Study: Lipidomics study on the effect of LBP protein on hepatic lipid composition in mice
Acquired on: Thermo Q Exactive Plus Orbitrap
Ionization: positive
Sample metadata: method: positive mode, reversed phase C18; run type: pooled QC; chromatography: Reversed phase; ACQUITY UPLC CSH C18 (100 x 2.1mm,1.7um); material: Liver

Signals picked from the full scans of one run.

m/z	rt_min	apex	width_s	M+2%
636.669	15.49	1.9e6	6	-
1019.791	15.49	1.7e6	11	-
1008.863	15.49	1.4e6	5	-
774.737	15.49	1.2e6	7	-
997.731	15.49	1.1e6	5	-
1022.880	15.49	9.8e5	5	-
996.858	15.49	3.6e5	8	-
353.270	15.49	3.3e5	31	-
878.728	15.51	5.1e6	6	-
808.706	15.51	2.5e6	7	-
964.797	15.51	1.7e6	8	-
986.788	15.51	8.4e5	5	-
722.669	15.51	7.7e5	5	-
907.781	15.51	6.9e5	11	-
963.687	15.51	5.4e5	17	-
1024.890	15.51	4.0e5	5	-
625.522	15.53	1.1e7	7	12
1475.999	15.53	7.5e6	7	45
1517.028	15.53	3.4e6	8	-
914.727	15.53	2.6e6	5	-
904.743	15.53	2.3e6	17	-
834.721	15.53	2.1e6	7	-
936.765	15.53	1.6e6	16	-
1521.056	15.53	1.0e6	18	-
769.636	15.53	7.5e5	8	-
860.775	15.53	7.5e5	5	-
848.775	15.53	7.4e5	5	-
834.759	15.53	6.9e5	6	-
904.795	15.53	3.7e5	18	-
1497.979	15.55	5.7e6	7	65
819.727	15.55	2.3e6	16	-
798.679	15.55	2.3e6	5	21
896.761	15.55	2.0e6	15	-
634.544	15.55	1.6e6	40	-
647.507	15.55	1.1e6	10	-
874.791	15.55	7.6e5	16	-
355.286	15.55	6.0e5	102	-
966.759	15.57	9.0e6	6	-
678.680	15.57	2.6e6	6	-
800.752	15.57	1.5e6	6	-
1018.791	15.57	1.4e6	8	-
910.751	15.57	1.3e6	7	-
1521.971	15.57	7.1e5	7	-
838.751	15.57	4.7e5	7	-
1520.959	15.57	4.0e5	10	-
840.760	15.57	3.9e5	10	-
761.592	15.57	3.8e5	22	-
992.829	15.57	3.6e5	10	-
1156.343	15.59	6.2e6	5	-
1155.332	15.59	3.5e6	5	-
533.529	15.59	3.4e6	6	-
282.326	15.59	2.4e6	5	-
282.576	15.59	2.4e6	5	-
282.076	15.59	2.2e6	5	-
282.826	15.59	1.6e6	5	-
1455.011	15.59	1.6e6	7	38
885.740	15.59	1.5e6	7	-
1170.349	15.59	1.5e6	5	71
934.754	15.59	1.2e6	6	-
282.086	15.59	1.1e6	5	-
1113.296	15.59	1.1e6	5	-
1169.349	15.59	1.0e6	5	-
282.835	15.59	7.3e5	5	-
1115.299	15.59	6.1e5	5	-
587.507	15.59	5.5e5	6	-
764.577	15.59	4.8e5	17	-
1543.043	15.59	4.4e5	8	-
216.679	15.59	4.1e5	23	-
937.672	15.59	4.0e5	5	-
216.684	15.59	4.0e5	22	-
265.217	15.59	3.5e5	14	-
921.698	15.61	2.0e6	6	-
802.695	15.61	1.5e6	18	-
914.676	15.61	9.3e5	13	-
886.793	15.61	6.8e5	16	-
867.781	15.61	6.5e5	4	-
1437.986	15.61	6.0e5	6	-
1503.018	15.61	5.7e5	11	-
888.661	15.61	4.3e5	11	-
897.698	15.63	9.1e6	12	-
1519.039	15.63	2.3e6	14	-
895.683	15.63	1.8e6	6	-
229.145	15.63	4.4e5	189	-
245.140	15.63	3.7e5	93	-
821.667	15.65	3.1e6	9	23
947.714	15.65	3.0e6	12	-
845.668	15.65	2.1e6	9	-
1005.764	15.65	7.8e5	8	-
1523.993	15.65	6.4e5	12	-
819.652	15.65	6.3e5	8	-
951.734	15.65	5.7e5	8	-
898.752	15.65	4.8e5	10	-
861.641	15.65	3.9e5	12	-
954.758	15.67	1.8e6	5	-
795.652	15.67	1.6e6	13	-
940.692	15.67	1.1e6	22	-
301.550	15.67	9.0e5	9	-
926.724	15.67	7.9e5	8	-
900.807	15.67	7.6e5	13	-
438.381	15.67	3.4e5	15	-
